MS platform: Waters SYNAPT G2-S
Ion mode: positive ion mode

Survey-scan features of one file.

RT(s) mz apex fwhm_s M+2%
306 145.049 4.8e3 6 -
307 284.330 1.9e3 23 -
308 758.218 2.5e3 23 48
308 684.199 1.7e3 29 -
310 230.124 5.4e3 6 -
310 188.102 3.0e3 6 -
310 240.158 2.3e3 7 -
310 458.176 2.2e3 7 -
311 762.436 2.9e3 9 -
312 241.154 2.1e3 16 -
314 229.154 4.3e3 18 -
314 108.011 3.9e3 8 -
315 126.022 2.5e4 8 6
315 773.073 4.0e3 5 36
315 414.001 2.1e3 6 16
315 376.050 1.8e3 5 -
315 206.101 1.7e3 7 -
316 174.123 4.0e4 4 -
316 139.050 2.7e3 4 -
316 330.058 2.5e3 4 -
317 316.981 6.0e3 3 -
317 185.959 2.9e3 4 -
318 202.969 2.1e3 10 -
319 284.971 3.8e3 10 -
319 530.979 2.9e3 9 -
319 677.972 2.4e3 7 -
319 685.961 1.9e3 7 -
319 384.065 1.9e3 5 -
320 174.050 8.3e3 4 -
320 338.055 6.9e3 4 -
320 644.991 6.3e3 4 -
320 584.062 4.8e3 4 -
320 666.065 2.6e3 4 -
320 830.069 2.3e3 4 -
320 502.060 2.2e3 4 -
320 748.068 2.0e3 5 -
321 268.997 3.0e5 7 1
321 515.005 2.8e5 7 2
321 186.995 2.6e5 7 1
321 433.002 2.2e5 7 2
